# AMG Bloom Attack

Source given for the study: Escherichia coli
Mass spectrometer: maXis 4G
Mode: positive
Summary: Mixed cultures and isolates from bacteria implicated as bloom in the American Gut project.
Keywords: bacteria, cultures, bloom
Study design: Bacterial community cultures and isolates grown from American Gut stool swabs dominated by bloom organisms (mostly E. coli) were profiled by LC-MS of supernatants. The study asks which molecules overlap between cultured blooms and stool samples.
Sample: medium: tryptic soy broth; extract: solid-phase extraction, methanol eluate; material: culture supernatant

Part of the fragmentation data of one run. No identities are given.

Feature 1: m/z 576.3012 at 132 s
S, >30%: 217.1198 314.1714 576.3007
M, 5-30%: 110.0712 120.0800 155.0923 207.1259 235.1194 245.1282 249.0987 266.1247 288.1919 315.1738 331.1617 363.1760 405.7245 419.7211 420.2220 428.2162 468.2463 468.7495 573.3198

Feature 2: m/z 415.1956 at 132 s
S, >30%: 136.0756
M, 5-30%: 76.0412 91.0552 110.0712 115.0861 119.0482 137.0794 185.0931 227.1134 239.1016 244.1408 407.2029
W, <5%: 84.0432 84.0806 86.0963 157.0976 209.1050 214.1259 228.1176 240.1031 273.1437 379.2070

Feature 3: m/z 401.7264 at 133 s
S, >30%: 84.0806 147.0760 244.1289
M, 5-30%: 129.1016 130.0503 136.0756 155.1174 181.1331 183.1498 200.1381 227.1027 233.1271 245.1335 261.1234 281.1973 299.2073 396.2607
W, <5%: 84.0436 101.1074 115.0856 182.1312 300.2108

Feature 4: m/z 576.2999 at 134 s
S, >30%: 217.1204 229.1555 314.1708 576.2973
M, 5-30%: 110.0705 120.0473 120.0803 148.0426 155.0920 185.0918 235.1189 245.1284 266.1245 315.1743 331.1607 332.1281 350.1381 376.1894 419.7203 420.2199 428.2132 468.2472

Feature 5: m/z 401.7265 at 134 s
S, >30%: 84.0805 244.1295
M, 5-30%: 129.1018 130.0487 136.0752 147.0761 227.1028 233.1274 245.1325 261.1237 281.1962 299.2073 396.2608
W, <5%: 84.0442 115.0865 181.1326 182.1286 183.1498 200.1389 266.1669 271.2143 282.1800

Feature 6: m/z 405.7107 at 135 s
S, >30%: 136.0753 244.1288
M, 5-30%: 84.0443 84.0802 91.0534 110.0706 119.0479 120.0799 129.1019 130.0484 137.0783 147.0435 147.0753 181.0984 227.1023 292.1287 388.6848 391.1978 405.7106
W, <5%: 239.1492 245.1317 397.1965

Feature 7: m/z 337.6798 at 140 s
S, >30%: 143.1176 244.1292
M, 5-30%: 84.0441 130.0495 136.0755 147.0765 171.1129 227.1029 233.1288 245.1324 261.1238
W, <5%: 84.0802 115.0863 116.0707 144.1196 262.1263 268.1658

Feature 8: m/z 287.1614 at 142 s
S, >30%: 116.0705 142.0969 214.1299
M, 5-30%: 112.0869 117.0735 120.0800 127.0857 155.0805 156.0945 157.1086 169.1079 186.1344
W, <5%: 113.0704 129.1087 143.1000 187.1390 197.1033 215.1325 217.1354

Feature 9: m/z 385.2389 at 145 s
S, >30%: 215.1356 272.1563
M, 5-30%: 86.0947 127.0838 155.0785 216.1388 268.1607 385.2387
W, <5%: 169.1312 171.1085 273.1597 339.2338

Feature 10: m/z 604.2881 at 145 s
S, >30%: 136.0730 489.2267 604.2884
M, 5-30%: 116.0684 169.1300 197.1256 227.0992 229.1135 233.1249 245.1095 261.1194 326.1672 360.1862 441.2274 461.2318 490.2291
W, <5%: 170.1335 228.1032 262.1222 342.1766 361.1864 442.2303

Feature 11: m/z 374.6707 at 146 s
S, >30%: 167.0733 233.0849 244.1542
M, 5-30%: 84.0403 84.0767 102.0500 104.0475 120.0745 129.0966 130.0801 147.1060 168.0752 185.0833 215.0751 217.1228 226.1442 245.1315 245.1538
W, <5%: 122.0534 140.0636 234.0862 243.0694

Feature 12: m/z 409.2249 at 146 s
S, >30%: 83.0558 86.0924 139.1155 167.1095 195.1035 215.1285 298.1618
M, 5-30%: 129.0949 140.1182 147.0685 153.0955 169.1258 196.1058 197.1199 199.1705 211.1327 216.1160 217.1109 227.1652 230.1271 244.1180 321.1639

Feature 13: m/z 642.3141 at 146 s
S, >30%: 472.2175
M, 5-30%: 115.0807 198.1147 226.1083 355.1445 357.1590 473.2213 525.2407 642.3158
W, <5%: 86.0924 118.0802 143.1109 212.0938 227.1118 229.1076 230.1024 241.0712 258.0970 396.2053 455.1909 474.2225 640.3350

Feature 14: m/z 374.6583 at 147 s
S, >30%: 167.0672 185.0777 233.0770 244.1456
M, 5-30%: 84.0379 84.0731 102.0459 104.0443 120.0709 129.0914 130.0753 147.1003 168.0705 215.0685 217.1158 226.1369 245.1259 245.1452
W, <5%: 122.0502 140.0590 234.0784 261.0685

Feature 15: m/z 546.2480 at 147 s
S, >30%: 136.0645 233.1094 261.1027 286.1536 376.1563
M, 5-30%: 86.0899 116.0604 143.1063 171.0987 183.1339 211.1243 215.1229 234.1101 235.1235 262.1029 268.1454 279.1116 287.1550 377.1582 403.2037 431.1929 546.2447

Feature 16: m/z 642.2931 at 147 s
S, >30%: 472.2021
M, 5-30%: 115.0771 198.1084 226.1003 245.0953 355.1313 357.1456 455.1779 473.2039 525.2236 640.3151 642.2925
W, <5%: 86.0887 118.0754 143.1058 167.0687 212.0872 230.0944 244.1090 258.0872 396.1958 474.2057

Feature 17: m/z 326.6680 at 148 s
S, >30%: 86.0862 185.1436 244.1016
M, 5-30%: 84.0343 130.0348 147.0594 169.1141 197.1060 213.1358 227.0765 245.1031 310.1777
W, <5%: 101.0587 115.0733 170.1176 183.1285 186.1470 191.1247 198.1051 211.1203 214.1380 311.1789

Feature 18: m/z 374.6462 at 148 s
S, >30%: 167.0621 185.0728 233.0700 244.1378
M, 5-30%: 84.0354 84.0709 86.0864 102.0430 104.0395 116.0563 120.0673 122.0471 129.0876 130.0709 147.0956 168.0623 195.0531 215.0600 217.1084 226.1321 242.1260 245.1257

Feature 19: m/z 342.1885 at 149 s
S, >30%: 229.1212
M, 5-30%: 86.0834 183.1216 211.1130 230.1244 342.1881
W, <5%: 116.0522 199.1514 323.1214

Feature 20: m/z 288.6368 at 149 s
S, >30%: 110.0547 116.0532 223.1227 251.1137
M, 5-30%: 86.0832 178.1078
W, <5%: 83.0482 95.0460 111.0562 117.0566 138.0462 161.0865 179.1119 183.1209 206.0981 224.1237 252.1156

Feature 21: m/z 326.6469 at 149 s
S, >30%: 185.1322 244.0858
M, 5-30%: 84.0292 86.0808 130.0263 147.0500 169.1034 197.0936 213.1217 227.0624 245.0883 310.1578
W, <5%: 101.0525 115.0658 170.1065 183.1163 186.1351 191.1124 198.0932 211.1066 311.1596

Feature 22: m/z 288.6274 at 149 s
S, >30%: 110.0512 116.0495 223.1155 251.1057
M, 5-30%: 86.0807 178.1022
W, <5%: 83.0457 93.0279 95.0430 111.0534 117.0524 138.0412 161.0795 179.1049 183.1158 206.0916 224.1196 252.1085

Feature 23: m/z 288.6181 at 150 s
S, >30%: 110.0476 116.0458 223.1084 251.0976
M, 5-30%: 86.0781 178.0963 252.1000
W, <5%: 83.0421 95.0396 111.0507 117.0486 138.0360 161.0744 183.1113 206.0854 211.1001 224.1104

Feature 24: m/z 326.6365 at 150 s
S, >30%: 86.0781 185.1257 244.0777
M, 5-30%: 84.0274 128.0792 130.0216 147.0447 169.0978 191.1050 197.0867 211.1002 213.1156 217.0757 227.0552 245.0781 310.1485
W, <5%: 101.0500 120.0538 185.0901 186.1268 213.0779 268.1103

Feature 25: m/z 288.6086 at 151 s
S, >30%: 110.0440 116.0420 223.1013 251.0891
M, 5-30%: 86.0753 178.0903 252.0913
W, <5%: 83.0397 95.0368 111.0467 117.0448 138.0324 161.0695 179.0926 183.1035 206.0784 211.0935 224.1040

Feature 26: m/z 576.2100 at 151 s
S, >30%: 110.0440 178.0903 183.1045 211.0927 223.1008 251.0889 326.1277 576.2097
M, 5-30%: 86.0756 116.0419 138.0317 224.1028 229.0994 252.0929 327.1305 439.1854 461.1739 462.1786
W, <5%: 179.0926 184.1074 206.0779 212.0963

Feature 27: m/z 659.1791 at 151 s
S, >30%: 245.0540 489.1154
M, 5-30%: 217.0807 246.0570 268.1009 387.1447 415.1321 490.1180 659.1791
W, <5%: 120.0510 141.0675 143.0830 169.0559 171.0706 218.0836 392.0867 416.1343 491.1181 560.1334

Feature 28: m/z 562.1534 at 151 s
S, >30%: 229.0989
M, 5-30%: 104.0270 130.0545 175.0649 185.0470 203.0522 230.1017 316.0546 360.1071
W, <5%: 141.0308 157.0600 334.0617 361.1094 562.1507

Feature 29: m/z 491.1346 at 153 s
S, >30%: 229.0841
M, 5-30%: 136.0332 230.0870 235.0717
W, <5%: 137.0361 245.0528 263.0580

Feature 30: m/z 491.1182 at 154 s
S, >30%: 229.0764
M, 5-30%: 136.0292 230.0785 235.0627 263.0498
W, <5%: 86.0673 119.0086 120.0406 183.0884 344.0619
